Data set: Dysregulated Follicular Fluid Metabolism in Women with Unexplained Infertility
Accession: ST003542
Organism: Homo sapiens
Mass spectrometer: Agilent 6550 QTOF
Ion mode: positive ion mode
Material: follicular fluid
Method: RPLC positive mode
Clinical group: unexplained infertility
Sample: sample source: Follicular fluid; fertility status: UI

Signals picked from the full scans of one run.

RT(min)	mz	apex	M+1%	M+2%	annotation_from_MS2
11.74	860.7659	2.9e4	54	-
11.74	870.7460	2.7e4	61	-
11.74	894.8475	1.8e4	55	-
11.74	942.8064	1.5e4	56	56
11.74	912.8650	1.5e4	59	-
11.74	884.7635	1.4e4	-	-
11.74	495.4371	9.9e3	-	-
11.74	941.7947	9.5e3	-	-
11.74	509.4527	8.4e3	-	-
11.74	521.4522	7.7e3	-	-
11.79	924.7975	1.8e5	63	-
11.79	850.7810	1.3e5	47	-
11.79	898.7804	1.1e5	56	-
11.79	872.7657	1.1e5	59	-
11.79	695.5702	6.2e4	49	17
11.79	862.7807	5.3e4	54	-
11.79	838.7795	5.0e4	50	14
11.79	896.7653	3.4e4	62	-
11.79	886.7808	3.0e4	57	-
11.79	948.7968	2.3e4	62	-
11.79	649.5874	2.1e4	44	18
11.79	523.4680	1.9e4	37	-
11.79	922.7815	1.9e4	62	-
11.79	549.4835	1.5e4	40	-
11.79	537.4845	1.4e4	37	-
11.79	119.0850	1.3e4	-	-
11.79	910.7784	1.2e4	55	-
11.79	229.1937	1.1e4	-	-
11.79	215.1777	1.0e4	-	-
11.79	647.5713	9.6e3	56	-
11.84	369.3500	2.7e6	27	3	C27H45+
11.84	900.7986	5.2e5	66	-
11.84	926.8130	3.6e5	58	-
11.84	876.7975	3.4e5	54	-
11.84	874.7820	2.6e5	54	-
11.84	879.7350	7.0e4	56	-
11.84	888.7964	5.9e4	55	-
11.84	864.7959	5.1e4	51	-
11.84	950.8109	5.0e4	58	-
11.84	575.4995	3.6e4	41	-
11.84	857.7523	3.5e4	55	-
11.84	855.7372	3.5e4	60	-
11.84	551.4995	3.1e4	41	-
11.84	877.7150	3.0e4	-	-
11.84	878.7015	2.7e4	-	-
11.84	903.7379	2.6e4	-	-
11.84	533.5241	2.4e4	36	-
11.84	161.1313	2.4e4	-	-
11.84	243.2091	2.0e4	24	-
11.84	912.7923	2.0e4	63	-
11.84	147.1160	1.9e4	-	-
11.84	105.0691	1.8e4	-	-
11.84	257.2247	1.7e4	20	-
11.84	175.1470	1.5e4	-	-
11.84	853.7141	1.4e4	65	-
11.84	599.4989	1.3e4	-	-
11.84	135.1159	1.3e4	-	-
11.84	203.1782	1.3e4	-	-
11.84	115.0537	1.2e4	-	-
11.84	259.2402	1.2e4	-	-
11.84	287.2717	1.1e4	-	-
11.84	901.7197	1.1e4	-	-
11.84	189.1626	1.0e4	-	-
11.84	149.1313	9.9e3	-	-
11.84	233.2249	8.8e3	-	-
11.84	313.2854	8.6e3	-	-
11.84	273.2562	8.5e3	-	-
11.84	829.7118	8.1e3	-	-
11.88	902.8138	1.1e6	58	-
11.88	928.8285	3.8e5	57	-
11.88	878.8123	2.6e5	53	24
11.88	577.5154	7.5e4	34	17
11.88	852.7948	6.4e4	50	14
11.88	881.7516	5.7e4	51	-
11.88	952.8259	5.7e4	57	-
11.88	890.8122	5.7e4	51	-
11.88	601.5153	5.0e4	40	-
11.88	603.5303	4.2e4	39	25
11.88	905.7526	2.9e4	46	-
11.88	914.8101	2.5e4	58	-
11.88	908.7519	2.3e4	62	-
11.88	580.6350	1.1e4	47	-
11.88	561.5544	8.8e3	-	-
11.88	863.6866	8.3e3	68	-
11.88	976.8219	7.8e3	56	-
11.96	904.8287	8.4e5	57	25
11.96	930.8437	3.5e5	57	-
11.96	671.5706	1.6e5	46	22
11.96	954.8397	4.5e4	50	-
11.96	916.8254	3.5e4	57	-
11.96	892.8314	3.2e4	45	-
11.96	918.8409	2.7e4	56	-
11.96	866.8104	2.5e4	53	-
11.96	907.7661	2.1e4	-	-
11.96	885.7790	9.7e3	-	-
12.01	282.2776	2.2e4	22	-
12.01	608.6659	1.1e4	-	-
12.06	958.8715	9.9e3	56	-
12.14	666.6145	1.1e5	44	14
12.14	680.6298	6.1e4	47	22
12.14	746.8422	1.8e4	-	-
12.14	962.9066	1.5e4	64	-
12.14	936.8861	1.5e4	57	-
12.14	721.6602	1.3e4	36	-
12.14	960.8881	1.1e4	60	-
12.14	986.9154	1.0e4	69	107
12.14	948.8872	1.0e4	71	-
12.14	922.8714	9.9e3	60	-
12.20	694.6473	8.9e5	51	19
12.20	663.4496	2.1e4	48	16
12.20	321.3128	1.4e4	26	-
12.20	964.9188	1.3e4	58	-
12.20	950.9025	1.2e4	65	-
12.20	990.9353	1.1e4	56	-
12.20	976.9188	1.0e4	63	-
12.20	978.9338	8.3e3	57	-
12.26	338.3404	4.8e5	25	3
12.26	310.3083	2.7e4	24	-
12.26	149.0226	2.6e4	-	-	C8H5O3+
12.26	516.4221	1.3e4	31	-
12.26	675.6711	1.0e4	55	-
12.26	312.3234	8.6e3	-	-
12.33	537.5326	1.5e5	36	7	C34H69N2O2+
12.33	565.5635	1.3e5	36	7
12.33	544.4535	2.3e4	34	-
12.33	593.5940	2.1e4	47	12	C38H77N2O2+
12.33	419.3126	1.6e4	31	50	C26H43O4+
12.33	572.4853	1.5e4	38	-
12.38	391.2818	2.8e4	25	-
12.38	657.5816	8.8e3	-	-
12.45	158.1529	3.5e4	-	-	C9H20NO+
12.45	628.5484	1.6e4	46	-
12.45	600.5150	9.0e3	-	-
12.53	464.3704	3.6e4	35	-
12.53	279.1570	1.2e4	18	-
12.53	360.3211	9.7e3	-	-
12.59	436.3392	5.6e4	27	-
12.59	656.5784	2.0e4	-	-
12.59	492.4013	1.0e4	-	-
12.85	461.2697	8.0e3	26	-
13.00	638.6512	1.5e4	-	-
13.87	583.5925	2.5e4	-	-
14.00	434.2721	1.1e4	-	-
14.28	582.5897	6.3e4	-	-
14.35	708.5075	6.2e4	-	-
14.35	311.2309	1.2e4	-	-
14.49	742.6158	8.2e3	-	-
14.78	709.5104	2.8e4	-	-
14.93	610.6208	6.5e4	40	-	C38H80N3O2+
14.99	728.6001	7.8e3	-	-
15.56	784.6609	9.5e3	-	-
15.70	249.1834	9.5e3	-	-
16.49	520.3492	2.1e4	35	-
16.54	460.2663	2.6e4	-	-	C26H38NO6+
16.54	596.6036	1.0e4	-	-
16.54	408.3653	8.7e3	27	-
16.63	324.2146	2.0e4	23	10
16.63	130.1582	1.1e4	-	-
16.63	298.2009	1.0e4	33	-
16.63	297.2139	7.8e3	-	-
16.68	383.3973	1.2e5	24	4
16.68	274.2722	4.0e4	19	-	C16H36NO2+
16.68	407.2668	1.7e4	29	-
16.68	331.2153	1.1e4	31	-
16.68	302.3034	9.2e3	-	-
16.68	356.2406	8.5e3	-	-
16.68	369.3806	8.3e3	-	-
16.77	127.0990	4.3e4	-	-
16.77	304.2982	4.1e4	21	-
16.77	758.5647	2.2e4	42	-	PC 34:2, C42H80NO8P [M+H]+
16.77	368.4225	2.2e4	26	-
16.77	332.3288	1.6e4	28	-
16.77	289.1666	1.2e4	-	-
16.77	609.2762	1.2e4	36	-
16.77	782.5640	1.2e4	-	-
16.77	291.1639	1.1e4	-	-
16.84	399.3552	1.3e4	24	-
16.92	496.3372	2.1e5	23	4	LPC 16:0, C24H50NO7P [M+H]+
16.92	520.3369	4.8e4	30	-	LPC 18:2, C26H50NO7P [M+H]+
16.92	524.3673	4.2e4	27	6	LPC 18:0, C26H54NO7P [M+H]+
16.92	143.0008	3.6e4	-	-
16.92	343.2931	3.5e4	21	-	C19H39N2O3+
16.92	284.3292	2.8e4	18	-
16.92	522.3509	2.4e4	26	-
16.92	240.2304	2.2e4	18	-
16.92	150.1114	2.1e4	-	-
16.92	371.3242	2.0e4	21	-
16.92	544.3361	1.9e4	34	27
16.92	268.2615	1.1e4	-	-
17.00	129.9930	1.4e4	-	-
17.09	102.1270	1.1e5	6	-
17.09	108.0804	2.7e4	9	-
17.09	184.0633	1.1e4	-	-
17.21	104.1065	2.7e4	5	-
17.27	129.0997	1.8e4	6	-
17.29	144.1008	1.5e4	12	-
17.46	113.1065	2.6e4	6	-
17.56	179.0648	1.8e4	10	14
17.63	129.1014	1.3e4	10	-
